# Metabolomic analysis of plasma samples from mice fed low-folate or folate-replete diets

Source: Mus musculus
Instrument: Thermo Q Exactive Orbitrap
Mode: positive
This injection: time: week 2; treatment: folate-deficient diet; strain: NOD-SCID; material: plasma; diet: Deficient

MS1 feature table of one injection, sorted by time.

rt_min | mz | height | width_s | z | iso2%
4.58 | 89.618 | 9.7e4 | 10 | - | -
4.58 | 92.008 | 8.9e4 | 10 | - | -
4.58 | 305.124 | 8.3e4 | 20 | - | -
4.60 | 103.087 | 1.0e6 | 5 | - | -
4.60 | 131.034 | 7.9e5 | 23 | - | -
4.60 | 114.068 | 6.7e5 | 4 | - | -
4.60 | 153.114 | 4.5e5 | 8 | - | -
4.60 | 111.092 | 4.4e5 | 12 | - | -
4.60 | 128.082 | 4.1e5 | 14 | - | -
4.60 | 128.118 | 3.7e5 | 10 | - | -
4.60 | 87.092 | 3.3e5 | 16 | - | -
4.60 | 150.103 | 1.6e5 | 39 | - | -
4.60 | 87.055 | 1.5e5 | 24 | - | -
4.60 | 182.085 | 1.5e5 | 56 | - | -
4.60 | 621.314 | 1.3e5 | 12 | - | -
4.60 | 135.067 | 1.2e5 | 14 | - | -
4.60 | 87.510 | 1.1e5 | 18 | - | -
4.60 | 733.556 | 8.1e4 | 13 | - | -
4.60 | 185.092 | 7.7e4 | 18 | - | -
4.62 | 117.091 | 6.8e5 | 5 | - | -
4.62 | 220.056 | 4.7e5 | 18 | - | -
4.62 | 254.069 | 2.1e5 | 18 | - | -
4.62 | 211.169 | 1.1e5 | 88 | - | -
4.62 | 194.104 | 1.1e5 | 20 | - | -
4.62 | 273.145 | 1.0e5 | 26 | - | -
4.62 | 212.128 | 9.6e4 | 10 | - | -
4.62 | 152.057 | 9.3e4 | 17 | - | -
4.62 | 140.143 | 8.0e4 | 13 | - | -
4.62 | 92.045 | 7.7e4 | 10 | - | -
4.62 | 787.660 | 7.3e4 | 10 | - | -
4.64 | 158.081 | 4.2e5 | 37 | - | -
4.64 | 210.134 | 1.7e5 | 20 | - | -
4.64 | 387.179 | 1.3e5 | 25 | - | -
4.64 | 160.133 | 1.3e5 | 10 | - | -
4.64 | 420.332 | 9.8e4 | 59 | - | -
4.66 | 138.055 | 3.7e5 | 19 | - | -
4.66 | 114.062 | 2.8e5 | 6 | - | -
4.66 | 289.047 | 1.6e5 | 13 | - | -
4.66 | 324.091 | 1.4e5 | 32 | - | -
4.66 | 243.149 | 1.2e5 | 49 | - | -
4.66 | 180.063 | 1.1e5 | 21 | - | -
4.66 | 251.000 | 9.4e4 | 51 | - | -
4.66 | 184.108 | 7.8e4 | 43 | - | -
4.66 | 91.971 | 7.7e4 | 11 | - | -
4.68 | 227.125 | 4.9e5 | 13 | - | -
4.68 | 118.082 | 3.3e5 | 16 | - | -
4.68 | 129.104 | 2.3e5 | 7 | - | -
4.68 | 170.093 | 1.5e5 | 39 | - | -
4.68 | 186.076 | 1.5e5 | 23 | - | -
4.68 | 117.066 | 1.3e5 | 30 | - | -
4.68 | 117.118 | 1.1e5 | 14 | - | -
4.70 | 176.085 | 8.2e5 | 19 | - | -
4.70 | 115.063 | 6.0e5 | 14 | - | -
4.70 | 136.048 | 3.1e5 | 16 | - | -
4.70 | 124.039 | 2.5e5 | 24 | - | -
4.70 | 217.015 | 2.4e5 | 12 | - | -
4.70 | 222.122 | 1.3e5 | 29 | - | -
4.70 | 89.090 | 1.3e5 | 11 | - | -
4.70 | 289.150 | 1.3e5 | 11 | - | -
4.70 | 172.060 | 1.2e5 | 32 | - | -
4.70 | 250.988 | 9.9e4 | 45 | - | -
4.70 | 282.279 | 9.9e4 | 18 | - | -
4.70 | 291.045 | 7.5e4 | 7 | - | -
4.72 | 325.154 | 8.8e5 | 17 | 1 | -
4.72 | 179.093 | 3.2e5 | 19 | - | -
4.72 | 137.046 | 2.5e5 | 24 | - | -
4.72 | 116.079 | 1.9e5 | 13 | - | -
4.72 | 233.163 | 1.5e5 | 11 | - | -
4.72 | 168.077 | 1.1e5 | 38 | - | -
4.72 | 336.193 | 1.1e5 | 41 | - | -
4.74 | 328.172 | 4.2e5 | 16 | - | -
4.74 | 86.071 | 2.4e5 | 16 | - | -
4.74 | 114.034 | 2.2e5 | 16 | - | -
4.74 | 139.067 | 1.6e5 | 14 | - | -
4.74 | 167.076 | 1.4e5 | 23 | - | -
4.74 | 621.564 | 1.3e5 | 13 | - | -
4.74 | 158.118 | 1.2e5 | 29 | - | -
4.74 | 195.123 | 1.2e5 | 86 | - | -
4.74 | 218.128 | 1.1e5 | 18 | - | -
4.74 | 167.034 | 9.3e4 | 94 | - | -
4.74 | 91.971 | 9.0e4 | 7 | - | -
4.74 | 212.128 | 7.6e4 | 10 | - | -
4.76 | 114.055 | 2.9e5 | 13 | - | -
4.76 | 100.112 | 1.2e5 | 106 | - | -
4.76 | 102.091 | 9.5e4 | 69 | - | -
4.76 | 331.002 | 9.0e4 | 105 | - | -
4.78 | 339.141 | 7.4e5 | 13 | 1 | -
4.78 | 184.206 | 2.5e5 | 27 | - | -
4.78 | 208.072 | 2.1e5 | 18 | - | -
4.78 | 88.039 | 1.8e5 | 19 | - | -
4.78 | 92.008 | 1.1e5 | 12 | - | -
4.78 | 206.040 | 1.1e5 | 12 | - | -
4.78 | 302.150 | 9.0e4 | 8 | - | -
4.78 | 277.199 | 8.9e4 | 15 | - | -
4.80 | 114.069 | 5.3e5 | 17 | - | -
4.80 | 342.159 | 3.9e5 | 12 | - | -
4.80 | 127.050 | 9.8e4 | 19 | - | -
4.80 | 137.096 | 9.3e4 | 33 | - | -
4.80 | 210.112 | 9.1e4 | 7 | - | -
4.80 | 173.117 | 8.5e4 | 14 | - | -
4.80 | 273.145 | 8.3e4 | 7 | - | -
4.82 | 116.071 | 9.0e5 | 23 | - | -
4.82 | 116.034 | 3.3e5 | 15 | - | -
4.82 | 131.049 | 3.3e5 | 5 | - | -
4.82 | 193.083 | 2.4e5 | 13 | - | -
4.82 | 184.097 | 2.1e5 | 37 | - | -
4.82 | 248.064 | 2.0e5 | 14 | - | -
4.82 | 155.093 | 9.9e4 | 14 | - | -
4.84 | 202.107 | 5.1e5 | 35 | - | -
4.84 | 182.094 | 3.4e5 | 15 | - | -
4.84 | 451.157 | 2.3e5 | 12 | - | -
4.84 | 84.508 | 2.0e5 | 27 | - | -
4.84 | 394.189 | 1.3e5 | 71 | - | -
4.84 | 89.618 | 9.1e4 | 8 | - | -
4.86 | 112.050 | 8.7e5 | 19 | - | -
4.86 | 227.085 | 3.0e5 | 20 | - | -
4.86 | 184.058 | 3.0e5 | 15 | - | -
4.86 | 437.170 | 2.1e5 | 15 | - | -
4.86 | 271.129 | 1.3e5 | 36 | - | -
4.86 | 130.065 | 1.2e5 | 13 | - | -
4.86 | 371.315 | 9.1e4 | 14 | - | -
4.88 | 111.081 | 6.3e5 | 5 | - | -
4.88 | 144.138 | 4.9e5 | 15 | - | -
4.88 | 120.075 | 2.3e5 | 8 | - | -
4.88 | 171.063 | 1.7e5 | 12 | - | -
4.88 | 176.071 | 1.3e5 | 18 | - | -
4.88 | 74.068 | 1.3e5 | 29 | - | -
4.88 | 87.510 | 1.2e5 | 13 | - | -
4.88 | 271.166 | 9.1e4 | 17 | - | -
4.90 | 152.047 | 5.9e5 | 24 | - | -
4.90 | 215.139 | 5.0e5 | 48 | - | -
4.90 | 163.079 | 3.2e5 | 18 | - | -
4.90 | 245.095 | 1.9e5 | 24 | - | -
4.90 | 86.951 | 1.5e5 | 9 | - | -
4.90 | 90.055 | 1.5e5 | 32 | - | -
4.90 | 933.458 | 8.6e4 | 6 | - | -
4.92 | 181.053 | 6.1e5 | 17 | - | -
4.92 | 149.081 | 4.2e5 | 13 | - | -
4.92 | 163.042 | 2.9e5 | 18 | - | -
4.92 | 166.107 | 2.8e5 | 15 | - | -
4.92 | 113.060 | 2.8e5 | 17 | - | -
4.92 | 154.044 | 2.4e5 | 17 | - | -
4.92 | 198.112 | 1.4e5 | 40 | - | -
4.92 | 90.065 | 1.4e5 | 19 | - | -
4.92 | 84.620 | 1.2e5 | 19 | - | -
4.92 | 228.232 | 1.0e5 | 7 | - | -
4.92 | 159.113 | 9.1e4 | 20 | - | -
4.92 | 167.034 | 8.9e4 | 54 | - | -
4.94 | 212.085 | 5.3e5 | 27 | - | -
4.94 | 241.154 | 4.2e5 | 38 | 1 | -
4.94 | 298.114 | 3.2e5 | 19 | - | -
4.94 | 212.012 | 2.0e5 | 27 | - | -
4.94 | 237.087 | 1.8e5 | 23 | - | -
4.94 | 804.550 | 1.7e5 | 77 | - | -
4.94 | 92.045 | 1.2e5 | 14 | - | -
4.94 | 126.091 | 1.1e5 | 7 | - | -
4.94 | 87.175 | 1.1e5 | 11 | - | -
4.94 | 91.971 | 1.0e5 | 6 | - | -
4.94 | 228.123 | 1.0e5 | 31 | - | -
4.96 | 86.060 | 4.5e5 | 37 | - | -
4.96 | 548.297 | 3.5e5 | 21 | - | -
4.96 | 168.093 | 3.0e5 | 18 | - | -
4.96 | 121.078 | 2.5e5 | 8 | - | -
4.96 | 272.150 | 1.6e5 | 194 | - | -
4.96 | 115.095 | 9.9e4 | 14 | - | -
4.96 | 87.287 | 7.9e4 | 9 | - | -
4.98 | 120.045 | 3.6e5 | 11 | - | -
4.98 | 91.054 | 2.9e5 | 8 | - | -
4.98 | 338.144 | 2.8e5 | 27 | - | -
4.98 | 166.077 | 2.5e5 | 13 | - | -
4.98 | 215.094 | 2.5e5 | 39 | - | -
4.98 | 290.269 | 2.0e5 | 155 | - | -
4.98 | 193.095 | 1.5e5 | 65 | - | -
4.98 | 701.558 | 1.5e5 | 26 | - | -
4.98 | 113.035 | 1.3e5 | 18 | - | -
4.98 | 521.343 | 1.3e5 | 14 | - | -
4.98 | 90.177 | 8.8e4 | 106 | - | -
5.00 | 120.084 | 6.2e5 | 17 | - | -
5.00 | 120.076 | 5.6e5 | 7 | - | -
5.00 | 166.092 | 5.5e5 | 18 | - | -
5.00 | 210.050 | 5.1e5 | 24 | - | -
5.00 | 140.082 | 3.1e5 | 42 | - | -
5.00 | 199.116 | 2.7e5 | 19 | - | -
5.00 | 129.100 | 2.3e5 | 20 | - | -
5.00 | 152.107 | 2.3e5 | 20 | - | -
5.00 | 828.550 | 1.2e5 | 61 | - | -
5.00 | 416.028 | 1.1e5 | 28 | - | -
5.00 | 421.200 | 1.1e5 | 27 | - | -
5.00 | 628.537 | 1.1e5 | 30 | - | -
5.00 | 200.128 | 1.0e5 | 15 | - | -
5.00 | 157.086 | 9.8e4 | 8 | - | -
5.02 | 85.076 | 8.5e5 | 4 | - | -
5.02 | 146.118 | 7.0e5 | 20 | - | -
5.02 | 140.079 | 6.3e5 | 19 | - | -
5.02 | 190.086 | 6.2e5 | 19 | - | -
5.02 | 103.087 | 5.4e5 | 17 | - | -
5.02 | 213.094 | 3.2e5 | 193 | - | -
5.02 | 176.105 | 3.1e5 | 12 | - | -
5.02 | 77.038 | 2.6e5 | 11 | - | -
5.02 | 127.098 | 1.9e5 | 20 | - | -
